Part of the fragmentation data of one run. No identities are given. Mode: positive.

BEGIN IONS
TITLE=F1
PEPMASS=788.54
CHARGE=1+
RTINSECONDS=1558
63.06 33
67.77 34
68.41 36
69.60 38
72.48 36
184.07 66
211.96 999
258.86 33
303.49 153
409.95 42
516.82 166
541.73 34
558.05 37
560.76 134
584.80 45
628.75 182
651.11 34
741.06 39
END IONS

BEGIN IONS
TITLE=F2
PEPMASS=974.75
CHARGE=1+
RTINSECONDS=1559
70.72 70
70.75 63
77.15 78
80.70 59
87.64 59
96.32 61
97.65 59
112.44 71
148.33 60
226.95 228
342.35 71
362.93 433
430.91 999
498.90 257
566.89 100
690.77 96
713.08 70
713.14 178
END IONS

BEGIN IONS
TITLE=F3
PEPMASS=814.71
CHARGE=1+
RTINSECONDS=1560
65.22 47
77.08 55
81.46 48
93.73 45
162.72 46
172.79 45
184.07 69
200.40 48
211.70 999
211.72 387
226.95 71
303.47 201
339.01 45
441.49 46
446.32 55
589.98 49
722.77 53
798.04 51
END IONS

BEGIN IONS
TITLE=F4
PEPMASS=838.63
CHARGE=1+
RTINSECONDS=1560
68.38 51
68.49 46
70.54 41
102.89 46
163.03 41
211.95 245
211.96 999
226.95 332
250.65 40
294.94 74
313.20 44
362.93 659
426.21 47
430.91 849
457.06 43
498.90 97
588.79 56
677.19 50
END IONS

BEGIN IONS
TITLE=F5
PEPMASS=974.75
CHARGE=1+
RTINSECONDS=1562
70.56 58
70.86 55
89.66 60
96.94 59
97.22 55
107.97 73
120.31 69
173.33 63
198.60 56
226.95 108
354.51 56
362.93 442
430.91 999
498.90 376
566.89 198
712.66 224
825.72 59
877.87 57
END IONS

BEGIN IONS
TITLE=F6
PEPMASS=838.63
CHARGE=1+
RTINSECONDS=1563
65.03 61
68.16 47
70.65 44
102.61 49
158.96 53
160.32 48
194.97 51
202.27 45
226.95 425
294.94 82
303.46 90
309.05 45
362.93 883
430.91 999
498.90 80
622.78 48
712.98 172
713.14 48
END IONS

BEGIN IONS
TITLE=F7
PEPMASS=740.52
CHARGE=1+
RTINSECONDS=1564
60.63 43
60.65 40
63.06 41
65.64 43
65.64 41
65.66 47
90.58 41
125.42 41
137.67 44
175.40 42
211.95 999
211.97 159
303.47 197
324.57 46
331.42 41
537.15 46
575.99 46
576.05 42
END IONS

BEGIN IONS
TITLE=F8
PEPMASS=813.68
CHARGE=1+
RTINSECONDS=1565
58.31 44
65.69 44
68.48 43
84.50 48
149.65 40
183.05 50
184.07 188
193.36 46
205.07 47
211.95 275
211.96 999
261.60 43
273.60 43
303.47 77
457.28 45
535.16 41
641.67 45
723.10 41
END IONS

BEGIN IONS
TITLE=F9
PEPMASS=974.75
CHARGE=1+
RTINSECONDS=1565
70.62 58
77.24 60
109.51 48
115.06 56
118.42 49
126.91 49
167.65 56
226.95 196
327.13 52
362.93 477
430.91 999
459.71 50
498.90 247
503.03 57
534.80 55
566.89 99
760.53 53
891.90 50
END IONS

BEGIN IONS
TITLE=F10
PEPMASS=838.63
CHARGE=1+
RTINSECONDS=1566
59.95 48
70.64 45
90.98 51
95.32 44
119.28 42
136.68 42
156.45 42
226.95 549
255.19 43
294.94 67
362.93 659
408.98 42
430.91 999
498.90 62
621.36 55
622.78 59
712.74 146
825.97 45
END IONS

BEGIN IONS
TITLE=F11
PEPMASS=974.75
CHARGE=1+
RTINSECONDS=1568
67.95 63
147.64 54
170.68 55
184.77 57
226.95 310
303.50 189
362.93 583
372.62 56
382.15 53
383.08 55
430.91 999
498.90 357
533.74 54
541.11 58
566.89 71
712.24 83
712.30 117
915.08 62
END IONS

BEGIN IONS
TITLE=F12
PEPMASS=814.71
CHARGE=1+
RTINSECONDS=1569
62.72 51
67.94 48
77.31 48
112.38 46
127.66 44
140.71 50
149.31 45
184.07 81
185.69 46
193.97 47
211.70 999
211.72 419
226.95 49
303.49 150
357.55 47
450.80 48
739.99 47
785.03 46
END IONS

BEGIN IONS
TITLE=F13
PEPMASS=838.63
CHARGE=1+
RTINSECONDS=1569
73.62 53
73.75 52
90.98 59
163.80 51
184.90 61
226.95 529
229.26 55
294.94 198
303.47 154
362.93 938
430.91 999
498.90 221
566.89 59
588.79 115
595.68 54
611.64 51
712.94 211
790.76 57
END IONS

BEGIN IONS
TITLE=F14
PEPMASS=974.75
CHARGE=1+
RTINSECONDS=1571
67.76 62
77.16 48
79.74 47
87.58 49
100.39 51
178.21 47
195.66 50
226.95 249
307.98 48
362.93 713
430.91 999
455.27 50
498.90 333
536.22 63
566.89 80
605.48 52
712.68 115
816.61 68
END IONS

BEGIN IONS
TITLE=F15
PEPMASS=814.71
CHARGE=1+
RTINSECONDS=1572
59.42 63
63.05 55
67.03 64
69.27 63
76.37 61
84.89 60
90.98 70
116.74 62
174.58 59
184.07 122
191.97 70
211.70 999
211.72 804
233.75 60
682.40 61
791.95 67
810.53 72
811.29 61
END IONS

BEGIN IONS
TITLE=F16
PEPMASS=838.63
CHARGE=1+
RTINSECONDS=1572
64.99 36
65.00 37
65.13 38
75.21 35
108.04 39
116.13 40
226.95 390
233.66 41
244.30 35
294.94 45
303.47 179
362.93 822
430.91 999
498.90 142
563.77 40
588.79 46
599.96 35
712.95 153
END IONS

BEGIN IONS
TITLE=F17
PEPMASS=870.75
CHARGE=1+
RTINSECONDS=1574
63.10 64
63.20 45
71.56 49
74.50 58
81.37 50
85.10 62
115.14 49
156.11 52
165.48 52
167.40 55
192.20 45
192.90 46
211.95 999
211.96 336
303.47 208
528.18 49
612.38 53
712.69 51
END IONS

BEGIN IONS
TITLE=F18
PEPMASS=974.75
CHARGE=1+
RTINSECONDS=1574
70.66 41
93.81 39
132.97 38
156.31 38
158.96 56
226.95 234
294.94 45
303.50 39
328.08 40
362.93 470
430.91 999
498.90 300
553.76 38
554.96 38
566.89 167
713.25 50
713.31 85
731.22 41
END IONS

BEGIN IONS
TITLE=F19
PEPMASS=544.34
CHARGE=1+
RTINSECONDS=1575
54.06 34
63.73 33
70.84 46
71.06 36
72.52 34
73.92 38
75.53 36
80.84 35
97.38 32
97.96 32
101.61 37
102.59 38
110.35 33
140.79 35
211.77 145
211.78 999
283.78 36
303.47 156
END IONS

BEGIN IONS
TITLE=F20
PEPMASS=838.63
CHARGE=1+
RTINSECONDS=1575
62.54 38
64.74 38
64.97 47
90.98 47
105.50 41
219.73 40
226.95 473
294.94 65
303.50 83
362.93 777
376.56 39
430.91 999
492.43 40
498.90 87
584.30 38
706.30 40
712.26 170
838.55 54
END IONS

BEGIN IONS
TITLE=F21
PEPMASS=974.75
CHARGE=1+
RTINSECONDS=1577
75.26 45
77.92 39
78.42 40
211.95 999
211.97 145
226.95 235
294.94 43
303.47 84
362.93 448
372.90 42
430.91 944
485.85 42
498.90 236
566.89 180
617.79 50
634.87 43
747.90 39
760.70 39
END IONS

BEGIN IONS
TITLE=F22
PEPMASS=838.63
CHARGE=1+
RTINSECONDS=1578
88.77 47
167.08 42
226.95 469
291.24 41
294.94 79
303.49 183
306.96 44
362.93 882
370.16 40
403.88 44
430.91 999
498.90 146
521.83 43
555.61 42
712.98 87
773.22 40
810.67 41
811.37 40
END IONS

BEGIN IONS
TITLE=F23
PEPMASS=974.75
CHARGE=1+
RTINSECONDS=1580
70.53 45
73.46 39
173.60 40
226.95 265
249.02 46
287.31 42
303.47 215
362.93 474
384.02 39
430.91 999
454.75 43
498.90 355
593.90 48
597.58 42
696.52 40
712.72 167
894.33 45
968.82 41
END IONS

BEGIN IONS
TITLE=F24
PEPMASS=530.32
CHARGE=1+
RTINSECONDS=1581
50.02 41
73.03 71
91.13 38
100.85 35
115.11 34
133.09 78
165.09 52
177.11 54
209.12 38
211.96 999
229.11 37
291.23 57
303.47 64
359.21 304
485.35 128
495.44 145
509.13 40
530.37 230
END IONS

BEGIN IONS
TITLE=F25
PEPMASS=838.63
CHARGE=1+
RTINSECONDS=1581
60.09 37
70.72 39
77.18 37
97.41 41
158.96 39
226.95 492
257.79 44
294.94 53
362.93 834
430.91 999
472.25 38
498.90 201
536.83 37
566.88 38
622.78 56
642.51 39
712.84 63
838.55 49
END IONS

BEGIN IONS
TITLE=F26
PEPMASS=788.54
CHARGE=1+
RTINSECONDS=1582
58.55 54
74.49 45
86.04 49
90.98 64
158.96 47
184.07 47
211.95 999
211.97 200
226.95 56
303.49 216
320.48 49
444.81 52
516.82 80
531.10 46
537.65 46
584.81 62
628.75 249
696.74 92
END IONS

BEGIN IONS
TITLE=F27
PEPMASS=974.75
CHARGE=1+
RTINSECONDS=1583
84.45 47
158.96 37
218.03 36
226.95 174
236.79 35
307.69 36
362.93 482
430.91 999
463.41 36
498.90 281
519.92 37
566.89 124
648.26 38
713.16 147
724.76 39
734.47 38
912.51 36
931.29 36
END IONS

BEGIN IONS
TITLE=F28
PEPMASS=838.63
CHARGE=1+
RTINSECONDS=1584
58.34 44
62.82 37
73.03 43
90.98 44
158.96 40
202.69 36
211.95 616
211.97 355
226.95 463
262.18 39
294.94 134
303.47 120
311.68 41
362.93 954
430.91 999
498.90 142
622.78 63
642.57 37
END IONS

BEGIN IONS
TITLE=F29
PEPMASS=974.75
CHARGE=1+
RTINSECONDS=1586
70.65 54
80.66 46
107.95 48
140.34 50
193.27 46
226.95 262
294.94 47
362.93 564
379.00 46
385.43 50
430.91 999
498.90 397
566.89 215
601.75 46
656.78 52
690.77 71
712.44 185
719.18 53
END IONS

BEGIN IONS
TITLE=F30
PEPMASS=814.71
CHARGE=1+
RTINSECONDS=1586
65.37 56
65.61 65
72.83 52
74.42 58
75.27 51
75.98 55
78.83 55
84.72 57
89.62 53
184.07 59
201.82 52
211.95 999
211.96 433
303.47 126
459.88 62
696.93 59
708.20 55
722.11 52
END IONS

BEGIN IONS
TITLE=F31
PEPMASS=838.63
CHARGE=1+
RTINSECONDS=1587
73.53 40
75.11 32
107.29 35
114.79 37
121.90 34
139.14 34
226.95 559
294.94 74
362.93 805
368.94 32
421.04 37
430.91 999
430.95 40
498.90 218
588.79 43
622.79 35
637.82 39
712.94 143
END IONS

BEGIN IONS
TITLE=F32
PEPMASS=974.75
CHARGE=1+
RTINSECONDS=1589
67.64 39
76.86 41
170.09 39
218.40 39
226.95 222
294.94 42
303.47 112
341.51 38
362.93 508
430.91 999
453.57 39
498.90 357
543.90 45
566.89 167
680.19 44
693.20 42
712.58 71
790.79 58
END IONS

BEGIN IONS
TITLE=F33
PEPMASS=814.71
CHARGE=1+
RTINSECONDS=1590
73.91 63
85.05 52
90.98 125
95.56 67
105.88 58
147.05 60
150.32 60
211.70 768
211.71 999
226.95 83
303.49 227
337.23 70
338.04 57
431.78 75
690.75 67
783.98 65
END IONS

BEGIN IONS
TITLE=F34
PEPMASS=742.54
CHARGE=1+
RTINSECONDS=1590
60.44 49
60.53 45
68.39 41
74.08 48
89.65 41
94.80 41
112.40 40
180.52 39
188.94 47
211.95 313
211.96 999
221.81 45
226.95 51
284.80 44
288.15 49
303.47 119
404.96 49
504.04 49
END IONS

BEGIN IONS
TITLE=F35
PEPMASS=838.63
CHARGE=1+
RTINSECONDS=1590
67.95 36
73.03 36
77.64 31
101.42 34
157.44 38
218.45 33
222.34 35
226.95 518
241.04 32
294.94 184
339.70 33
362.93 770
374.59 31
430.91 999
498.90 203
712.76 67
712.82 55
790.78 42
END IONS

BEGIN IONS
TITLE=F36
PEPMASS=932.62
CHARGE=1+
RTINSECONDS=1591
65.72 46
71.36 46
98.95 41
107.58 39
121.71 41
142.47 39
158.96 60
165.09 41
211.95 999
211.97 182
226.95 86
227.83 41
253.53 41
280.13 42
300.39 42
303.49 107
842.64 49
885.98 47
END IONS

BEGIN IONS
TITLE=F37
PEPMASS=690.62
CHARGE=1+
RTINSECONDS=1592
54.12 50
60.58 57
62.65 47
63.33 49
64.43 55
65.57 51
87.76 70
99.37 70
112.39 48
154.32 59
211.95 466
211.96 999
228.00 51
282.57 59
313.51 57
522.40 57
554.80 67
622.78 340
END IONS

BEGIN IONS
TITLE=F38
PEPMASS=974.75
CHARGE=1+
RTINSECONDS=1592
67.63 32
67.67 31
70.70 34
88.35 30
90.39 30
101.11 30
179.70 32
200.82 31
226.95 228
262.39 29
294.94 42
303.47 108
362.93 389
430.91 999
498.90 280
566.89 143
645.78 34
711.83 65
END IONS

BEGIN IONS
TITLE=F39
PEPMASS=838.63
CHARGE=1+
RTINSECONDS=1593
67.72 38
88.38 41
158.96 45
226.95 512
294.94 156
303.50 119
362.93 930
430.91 999
453.47 40
498.90 183
549.77 39
553.30 49
560.15 41
588.79 40
667.11 45
712.94 75
790.82 46
838.55 42
END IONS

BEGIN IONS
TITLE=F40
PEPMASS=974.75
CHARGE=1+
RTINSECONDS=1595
73.84 35
88.44 35
125.83 42
158.96 53
185.56 35
226.95 230
303.47 148
362.93 585
430.91 999
433.18 43
498.90 322
559.81 39
566.89 147
667.64 42
712.71 73
712.77 51
724.77 57
825.64 39
END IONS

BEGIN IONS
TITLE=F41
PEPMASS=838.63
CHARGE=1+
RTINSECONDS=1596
76.82 27
83.95 32
87.83 29
158.96 67
172.34 27
226.95 465
282.26 29
289.67 28
294.94 110
317.97 29
362.93 861
430.91 999
498.90 124
545.75 29
566.89 29
588.79 62
712.91 60
712.98 50
END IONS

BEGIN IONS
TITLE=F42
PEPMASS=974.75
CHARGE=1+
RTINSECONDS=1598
69.34 46
73.80 43
77.11 43
90.98 42
209.24 38
226.95 325
294.94 41
303.47 113
334.62 40
362.93 524
415.34 40
430.91 999
498.90 453
566.89 184
656.77 47
690.77 43
713.24 72
713.31 84
END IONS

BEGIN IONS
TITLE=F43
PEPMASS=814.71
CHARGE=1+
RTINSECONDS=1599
65.20 28
67.85 31
78.69 28
80.88 31
89.58 32
100.80 29
116.73 30
119.37 34
165.31 29
184.07 57
211.71 999
226.95 102
227.14 33
260.76 32
271.90 29
291.94 31
303.49 155
343.10 35
END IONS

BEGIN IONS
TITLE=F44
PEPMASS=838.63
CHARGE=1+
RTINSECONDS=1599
67.86 31
89.42 30
157.81 28
158.96 43
226.95 609
227.70 28
266.58 31
294.94 155
324.48 29
362.93 844
430.91 999
498.90 216
566.88 34
705.47 30
712.55 63
737.33 31
741.79 36
819.35 29
END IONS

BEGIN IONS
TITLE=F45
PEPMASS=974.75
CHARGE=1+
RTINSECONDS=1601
68.10 32
90.98 39
158.37 34
167.58 36
206.92 33
211.95 979
212.79 32
226.95 290
294.94 52
303.49 119
362.93 500
430.91 999
498.90 364
527.53 33
566.89 155
656.78 42
660.20 39
751.61 40
END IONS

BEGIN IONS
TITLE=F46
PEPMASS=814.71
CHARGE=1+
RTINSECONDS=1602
67.46 45
80.66 50
90.84 44
90.98 58
133.96 46
184.07 73
211.70 999
211.72 386
226.95 71
238.89 52
250.96 46
286.26 51
300.49 44
303.49 103
367.10 43
580.04 44
605.09 46
783.27 52
END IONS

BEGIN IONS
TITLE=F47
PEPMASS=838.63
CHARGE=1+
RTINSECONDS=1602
67.49 35
73.35 35
84.41 35
108.12 37
138.03 35
210.48 38
226.95 546
294.94 163
337.21 36
362.93 889
430.91 999
498.90 76
622.78 39
712.91 60
712.97 61
732.50 35
751.78 37
832.02 35
END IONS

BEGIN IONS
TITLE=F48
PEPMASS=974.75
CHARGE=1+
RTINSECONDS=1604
70.58 51
80.60 46
85.37 41
98.96 38
139.84 45
226.95 309
294.94 73
303.47 110
317.79 38
362.93 497
430.91 999
498.90 444
551.13 39
566.89 215
712.71 147
895.94 44
915.94 39
943.51 42
END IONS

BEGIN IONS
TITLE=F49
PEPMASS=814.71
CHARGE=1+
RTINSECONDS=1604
65.10 40
65.17 41
73.68 39
75.72 37
80.72 40
84.14 38
147.13 40
162.93 38
184.07 63
201.21 49
211.70 999
211.72 165
226.95 46
303.47 130
349.28 36
382.90 42
677.77 40
742.57 38
END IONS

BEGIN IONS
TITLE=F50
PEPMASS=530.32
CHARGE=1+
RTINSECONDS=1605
60.37 43
62.97 47
75.44 46
133.09 87
155.21 43
165.09 48
177.11 59
188.75 44
209.12 50
211.96 999
246.63 41
261.29 42
291.23 148
313.27 76
359.21 307
485.35 190
495.44 206
530.37 309
END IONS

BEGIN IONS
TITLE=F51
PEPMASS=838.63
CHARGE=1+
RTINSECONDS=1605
62.10 29
73.03 32
90.98 44
129.91 28
158.16 28
177.91 29
226.95 498
229.64 31
294.94 184
303.47 85
362.93 804
430.91 999
498.90 222
505.35 30
588.79 56
622.78 53
712.85 106
838.55 31
END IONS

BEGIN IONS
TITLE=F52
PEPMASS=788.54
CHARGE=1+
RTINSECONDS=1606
90.98 65
123.30 38
141.10 37
158.96 52
180.03 39
184.07 69
211.95 999
226.95 79
246.94 39
303.47 131
337.63 37
448.83 62
516.82 248
560.76 60
584.81 49
588.09 38
628.75 246
696.74 61
END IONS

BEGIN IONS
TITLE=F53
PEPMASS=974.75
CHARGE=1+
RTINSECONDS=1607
73.83 33
78.14 35
226.95 229
294.94 62
303.49 98
317.72 32
354.53 32
362.93 582
362.95 39
428.00 32
430.91 999
430.95 50
498.90 320
542.63 33
566.89 160
643.70 32
713.07 35
713.14 67
END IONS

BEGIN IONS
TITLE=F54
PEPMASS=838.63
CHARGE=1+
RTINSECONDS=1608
65.61 29
65.70 29
90.98 31
93.00 28
126.96 28
158.96 39
211.95 206
211.96 544
214.45 29
226.95 587
294.94 151
303.47 70
362.93 963
362.95 36
430.91 999
498.90 131
588.79 38
730.17 30
END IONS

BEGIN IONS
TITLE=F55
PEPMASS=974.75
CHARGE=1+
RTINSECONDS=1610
70.63 28
72.39 30
116.77 28
132.27 28
158.96 30
217.04 28
226.95 278
294.94 31
303.49 97
351.51 30
360.61 32
362.93 506
430.91 999
498.90 283
566.89 118
634.87 30
656.77 29
712.12 39
END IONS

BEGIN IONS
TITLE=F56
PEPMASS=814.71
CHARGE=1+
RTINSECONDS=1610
63.02 67
65.61 70
74.18 64
74.41 67
90.98 76
100.13 72
133.40 65
174.66 65
203.05 65
211.95 999
211.96 785
214.67 72
226.95 183
260.34 68
303.49 292
530.48 65
775.93 72
788.78 66
END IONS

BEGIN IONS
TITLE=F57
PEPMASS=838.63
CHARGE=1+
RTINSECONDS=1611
65.00 33
70.57 34
90.98 33
97.46 34
158.96 35
221.50 31
226.95 546
229.86 35
232.92 31
284.23 27
294.94 135
303.47 160
334.46 37
362.93 897
373.99 37
430.91 999
498.90 206
712.93 43
END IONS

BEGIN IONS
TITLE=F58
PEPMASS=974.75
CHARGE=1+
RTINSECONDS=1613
67.67 27
90.98 30
110.68 28
158.96 44
166.61 28
226.95 246
294.94 35
362.93 577
430.91 999
430.95 46
498.90 336
566.89 163
597.85 27
634.87 34
690.77 39
693.11 27
711.97 106
967.57 28
END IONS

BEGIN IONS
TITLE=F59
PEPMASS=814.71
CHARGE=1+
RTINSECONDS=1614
61.99 49
77.17 57
81.32 54
90.98 69
93.25 51
108.23 61
125.83 61
136.57 55
160.45 63
184.07 61
184.71 57
211.70 999
211.72 579
226.95 109
323.18 57
372.02 52
500.23 53
593.01 58
END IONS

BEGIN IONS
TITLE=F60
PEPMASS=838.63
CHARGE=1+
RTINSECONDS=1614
73.84 24
93.82 22
94.90 22
158.96 32
178.09 24
226.95 559
272.30 24
294.94 123
318.34 23
350.59 29
362.93 786
430.91 999
498.90 146
566.89 48
584.24 23
712.76 96
END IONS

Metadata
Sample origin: Saccharomyces cerevisiae
MS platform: Q Exactive
Sample: material: yeast lipid extract spiked with target lipid standards; method: LC-MS PRM, Q Exactive HF, C18 reverse phase
Dataset: MetaboLights MTBLS1376 - GNPS LipidCreator workbench to probe the lipidomic landscape - Targeted lipidomics analysis of S. cerevisiae to determine true and false identification
